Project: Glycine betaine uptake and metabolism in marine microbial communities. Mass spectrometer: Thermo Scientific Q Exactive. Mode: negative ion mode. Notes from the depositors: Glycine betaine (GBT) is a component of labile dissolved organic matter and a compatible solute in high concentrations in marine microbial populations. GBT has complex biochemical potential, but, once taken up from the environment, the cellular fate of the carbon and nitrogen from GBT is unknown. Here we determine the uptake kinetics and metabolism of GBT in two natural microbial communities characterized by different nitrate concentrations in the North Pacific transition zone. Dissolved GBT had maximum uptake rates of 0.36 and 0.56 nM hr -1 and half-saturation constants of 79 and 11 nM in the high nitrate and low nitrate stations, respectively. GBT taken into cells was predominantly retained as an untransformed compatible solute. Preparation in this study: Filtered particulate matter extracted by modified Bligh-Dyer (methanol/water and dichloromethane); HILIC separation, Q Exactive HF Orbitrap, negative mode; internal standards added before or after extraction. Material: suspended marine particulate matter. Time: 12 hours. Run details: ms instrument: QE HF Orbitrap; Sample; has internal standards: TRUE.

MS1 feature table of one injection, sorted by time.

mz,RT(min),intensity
123.5572,16.12,6.5e4
130.0401,16.14,4.1e5
61.0270,16.14,3.0e5
214.9335,16.14,2.0e5
147.0669,16.14,1.6e5
60.9667,16.17,2.5e5
272.9246,16.17,2.5e5
249.9704,16.17,1.4e5
105.9348,16.17,1.3e5
143.9148,16.17,9.7e4
223.9250,16.20,1.2e5
116.9334,16.22,1.4e5
124.0507,16.23,2.3e5
103.9979,16.28,1.1e5
244.9038,16.29,1.3e5
60.9581,16.31,1.6e5
108.0193,16.31,1.4e5
304.9209,16.31,1.4e5
157.0117,16.31,9.4e4
286.8890,16.32,1.5e5
120.0557,16.34,3.6e5
189.0777,16.34,1.8e5
80.0106,16.34,1.4e5
198.9556,16.34,1.4e5
171.1384,16.34,1.2e5
248.9224,16.34,1.2e5
166.0536,16.36,1.3e5
61.0269,16.37,3.3e5
80.9156,16.37,1.4e5
256.8907,16.37,1.0e5
222.9296,16.39,9.2e4
227.9558,16.40,2.2e5
114.0186,16.40,1.7e5
107.0240,16.40,1.5e5
60.9793,16.42,2.4e5
138.0664,16.42,1.6e5
266.4111,16.42,1.3e5
285.9064,16.42,1.1e5
138.0188,16.42,1.0e5
60.9787,16.43,2.3e5
112.9982,16.43,9.9e4
60.9738,16.48,1.2e5
117.0184,16.50,1.7e5
245.9139,16.50,1.4e5
203.9286,16.51,1.7e5
244.9036,16.51,1.5e5
166.0536,16.51,1.3e5
298.8958,16.51,9.2e4
236.9148,16.53,1.5e5
143.9147,16.53,1.0e5
118.0400,16.54,3.5e5
175.0619,16.54,2.6e5
162.0666,16.54,2.4e5
147.0668,16.54,1.4e5
173.0461,16.54,1.1e5
173.9769,16.54,1.1e5
141.0005,16.54,1.1e5
339.9047,16.56,1.6e5
129.0911,16.56,8.7e4
131.0353,16.58,5.2e5
92.0243,16.58,5.0e5
121.0510,16.58,4.2e5
134.0351,16.58,3.2e5
61.0057,16.58,3.0e5
157.0513,16.58,2.9e5
107.0239,16.58,2.7e5
110.0348,16.58,2.6e5
99.0189,16.58,2.0e5
198.0782,16.58,1.7e5
202.0731,16.58,1.6e5
177.0775,16.58,1.4e5
149.0460,16.59,1.3e5
216.0889,16.59,1.3e5
248.9225,16.59,1.0e5
60.9566,16.61,3.2e5
80.9156,16.61,1.5e5
96.0080,16.62,1.5e5
171.1384,16.62,1.2e5
61.0025,16.64,3.4e5
266.4112,16.65,1.1e5
191.9752,16.67,9.1e4
274.9098,16.69,1.2e5
61.0269,16.70,3.3e5
166.0536,16.70,1.4e5
245.9139,16.70,1.1e5
187.0622,16.73,1.4e5
198.9556,16.73,1.2e5
257.9216,16.73,1.1e5
114.0186,16.75,1.2e5
88.0029,16.75,1.0e5
339.9045,16.81,1.4e5
248.9225,16.83,1.4e5
132.9834,16.87,5.3e5
61.0169,16.87,3.8e5
60.9797,16.87,3.1e5
61.9981,16.87,2.1e5
236.9148,16.87,1.5e5
80.0106,16.87,1.4e5
146.0238,16.87,8.6e4
66.0086,16.89,5.2e5
95.0240,16.89,3.8e5
107.0240,16.89,2.8e5
125.0346,16.89,2.5e5
121.0397,16.89,2.4e5
65.9972,16.89,2.4e5
90.0086,16.89,2.2e5
149.0461,16.89,2.2e5
108.0192,16.89,2.1e5
198.0780,16.89,1.5e5
111.0189,16.89,1.5e5
216.0888,16.89,1.5e5
146.0715,16.89,1.4e5
161.0461,16.89,1.1e5
119.0241,16.89,1.1e5
202.0731,16.89,1.1e5
60.9666,16.90,3.1e5
84.0079,16.90,2.0e5
73.0283,16.90,1.9e5
99.0189,16.90,1.8e5
97.0396,16.90,1.7e5
72.0079,16.90,1.6e5
222.9299,16.90,1.2e5
163.0618,16.92,5.0e5
286.8891,16.92,1.7e5
137.0347,16.94,1.4e5
227.9535,16.95,1.9e5
173.9771,16.97,1.3e5
60.9568,16.98,3.3e5
166.0536,16.98,1.3e5
117.0183,16.98,1.2e5
61.0270,17.00,3.4e5
192.9720,17.00,1.3e5
171.1384,17.00,1.2e5
61.0045,17.03,2.3e5
87.0189,17.05,1.2e5
131.0354,17.06,4.4e5
122.0350,17.06,3.9e5
134.0351,17.06,3.9e5
144.0558,17.06,1.6e5
134.9810,17.08,1.7e5
61.0269,17.09,3.4e5
80.0106,17.09,1.1e5
112.9982,17.09,9.1e4
92.0243,17.11,4.4e5
93.0083,17.11,2.4e5
92.0495,17.11,1.6e5
60.9741,17.11,1.4e5
174.9738,17.12,1.1e5
232.9243,17.14,1.3e5
97.0396,17.16,1.5e5
245.9140,17.16,1.3e5
348.8704,17.16,9.8e4
249.9704,17.19,1.1e5
60.9784,17.20,2.7e5
137.9396,17.22,1.2e5
304.9209,17.23,1.4e5
171.1385,17.23,1.1e5
164.0823,17.25,1.0e5
236.9150,17.28,1.1e5
111.0553,17.30,2.7e5
74.0235,17.30,2.7e5
114.0186,17.30,2.1e5
172.0622,17.30,1.9e5
198.0781,17.30,1.8e5
150.0301,17.30,1.4e5
257.9217,17.30,1.4e5
159.0669,17.31,4.7e5
175.0619,17.31,4.5e5
98.9657,17.31,1.1e5
248.9226,17.33,1.5e5
105.0447,17.34,5.6e5
171.0670,17.34,5.5e5
107.0240,17.34,5.4e5
149.0460,17.34,4.3e5
121.0397,17.34,3.9e5
189.0777,17.34,3.7e5
93.0083,17.34,3.2e5
187.0621,17.34,2.7e5
202.0733,17.34,2.2e5
135.0555,17.34,2.2e5
146.0716,17.34,2.2e5
133.0398,17.34,2.0e5
96.0080,17.34,1.8e5
117.0190,17.34,1.4e5
73.0283,17.36,1.9e5
61.9985,17.36,1.8e5
227.9572,17.38,2.2e5
60.9572,17.41,2.3e5
249.9704,17.41,1.1e5
107.0240,17.42,4.5e5
107.0434,17.42,3.8e5
99.0189,17.42,2.8e5
147.0668,17.42,2.8e5
161.0461,17.42,2.6e5
265.9107,17.42,2.1e5
100.0393,17.42,1.5e5
93.0334,17.45,3.4e5
214.0800,17.45,1.9e5
80.0106,17.45,1.6e5
222.9299,17.45,1.3e5
173.0827,17.45,1.2e5
90.0086,17.49,2.6e5
61.0049,17.49,2.4e5
87.0188,17.49,1.3e5
256.8909,17.49,9.4e4
165.0187,17.50,1.2e5
253.9028,17.52,1.9e5
105.9349,17.53,1.4e5
137.9398,17.53,1.1e5
274.9097,17.53,9.6e4
60.9800,17.56,4.3e5
190.0729,17.56,1.4e5
166.0536,17.58,9.7e4
146.0238,17.60,1.3e5
160.0509,17.61,2.0e5
339.9045,17.61,1.4e5
232.9241,17.61,1.2e5
203.9286,17.63,2.0e5
244.9037,17.63,1.5e5
249.9704,17.63,1.1e5
123.0554,17.64,4.8e5
110.0349,17.64,3.8e5
97.0397,17.64,2.8e5
137.0347,17.64,1.9e5
60.9566,17.66,3.7e5
60.9668,17.67,3.3e5
61.0270,17.67,2.0e5
112.9982,17.67,9.8e4
112.9846,17.69,1.2e5
60.9736,17.70,1.6e5
304.9206,17.70,1.4e5
166.0616,17.72,1.0e5
61.0272,17.74,3.2e5
87.0188,17.75,1.0e5
187.0620,17.77,2.6e5
61.0368,17.77,1.7e5
198.0781,17.77,1.4e5
113.0346,17.77,9.9e4
137.9396,17.78,1.3e5
129.0912,17.78,1.0e5
141.0005,17.81,1.2e5
266.4111,17.81,8.5e4
256.9112,17.83,2.6e5
115.0390,17.83,1.9e5
165.0187,17.83,1.7e5
236.9147,17.83,1.2e5
88.0029,17.85,1.3e5
112.9982,17.85,9.2e4
245.9139,17.86,1.5e5
135.9442,17.88,2.7e5
99.0189,17.88,2.1e5
60.9667,17.89,2.5e5
89.0232,17.89,8.4e4
132.9834,17.91,5.1e5
66.0086,17.91,4.2e5
227.9575,17.91,1.7e5
150.0300,17.91,1.1e5
248.9224,17.92,1.7e5
253.9028,17.92,1.6e5
112.9847,17.92,9.2e4
87.0189,17.96,1.2e5
314.8815,17.96,1.1e5
160.0508,18.00,1.5e5
105.9349,18.00,1.3e5
166.0535,18.00,1.2e5
120.0557,18.02,5.7e5
131.0353,18.02,5.3e5
171.1384,18.02,1.0e5
174.9737,18.05,1.3e5
232.9242,18.05,1.3e5
118.0400,18.07,4.2e5
198.0781,18.08,1.8e5
214.9335,18.08,1.6e5
137.0347,18.08,1.4e5
96.0080,18.08,1.4e5
256.8905,18.08,1.1e5
222.9298,18.08,9.8e4
60.9742,18.10,1.5e5
61.0100,18.10,1.4e5
122.0350,18.11,4.9e5
61.0268,18.11,2.7e5
92.0495,18.11,2.0e5
146.0716,18.11,1.4e5
227.9547,18.13,2.2e5
98.9657,18.13,1.3e5
244.9037,18.13,1.3e5
101.0233,18.14,1.8e5
304.9208,18.14,1.6e5
132.9834,18.18,4.7e5
60.9797,18.18,2.5e5
162.9593,18.18,8.9e4
108.0193,18.19,4.0e5
138.0664,18.19,3.7e5
61.0169,18.19,3.4e5
60.9673,18.19,2.0e5
139.0502,18.19,1.3e5
80.0106,18.21,1.5e5
227.9566,18.22,2.0e5
115.0391,18.22,1.9e5
72.0079,18.22,1.6e5
60.9667,18.24,3.0e5
61.0046,18.24,2.3e5
100.0393,18.24,1.5e5
105.9348,18.25,1.2e5
157.0112,18.27,1.1e5
198.9557,18.29,1.8e5
61.9983,18.30,2.3e5
266.9095,18.30,1.4e5
177.0775,18.33,5.7e5
189.0777,18.33,5.5e5
198.0782,18.33,5.0e5
137.0348,18.33,5.0e5
90.0086,18.33,4.9e5
110.0349,18.33,4.7e5
147.0668,18.33,4.7e5
121.0397,18.33,4.5e5
187.0620,18.33,4.5e5
149.0460,18.33,4.4e5
161.0462,18.33,3.9e5
144.0559,18.33,3.9e5
172.0623,18.33,3.8e5
202.0731,18.33,3.8e5
111.0553,18.33,3.7e5
173.0462,18.33,3.5e5
160.0509,18.33,3.4e5
133.0397,18.33,3.2e5
190.0730,18.33,3.1e5
166.0615,18.33,2.9e5
116.0244,18.33,2.8e5
173.0826,18.33,2.7e5
216.0889,18.33,2.6e5
94.0287,18.33,2.0e5
117.0186,18.33,1.8e5
61.0100,18.33,1.4e5
183.0670,18.33,1.3e5
184.9374,18.33,1.2e5
138.0188,18.33,1.0e5
61.0270,18.38,3.1e5
339.9047,18.38,1.2e5
80.9156,18.38,1.0e5
148.9611,18.39,4.7e5
215.0740,18.39,2.1e5
141.0006,18.41,9.6e4
188.9540,18.47,2.7e5
245.9140,18.49,1.5e5
60.9783,18.50,2.3e5
205.0729,18.50,1.1e5
244.9038,18.50,1.1e5
266.4108,18.54,1.3e5
129.0912,18.54,1.3e5
60.9474,18.55,4.1e5
61.0270,18.55,3.6e5
61.0359,18.55,3.4e5
198.9558,18.55,1.1e5
90.0086,18.57,3.6e5
213.0735,18.57,1.8e5
105.9349,18.58,1.4e5
88.0029,18.58,1.4e5
137.9398,18.58,1.2e5
172.9762,18.60,4.0e5
80.0106,18.60,1.7e5
199.1700,18.61,1.0e5
61.0045,18.63,2.3e5
265.9106,18.63,2.0e5
222.9299,18.63,1.2e5
203.9286,18.63,1.2e5
60.9668,18.65,3.1e5
133.9842,18.65,1.8e5
112.9846,18.66,1.2e5
248.9225,18.66,1.1e5
160.0508,18.68,1.5e5
338.8965,18.68,1.2e5
157.0513,18.71,4.9e5
130.0401,18.71,4.4e5
110.0349,18.71,3.7e5
144.0558,18.71,2.5e5
146.0715,18.71,2.3e5
161.0461,18.71,2.3e5
93.0083,18.71,2.0e5
173.0462,18.71,2.0e5
119.0241,18.71,1.9e5
117.0184,18.71,1.8e5
227.9557,18.71,1.8e5
157.0117,18.71,1.0e5
304.9208,18.71,9.9e4
87.0188,18.72,1.3e5
61.0269,18.74,2.8e5
198.0782,18.76,1.6e5
123.0190,18.76,1.2e5
100.0030,18.76,1.0e5
105.9348,18.77,1.4e5
184.9374,18.77,1.2e5
339.9045,18.77,1.2e5
60.9794,18.79,4.4e5
84.0079,18.79,1.7e5
236.9149,18.80,1.9e5
214.9334,18.80,1.9e5
60.9670,18.82,2.6e5
141.0006,18.82,1.0e5
100.0393,18.82,9.2e4
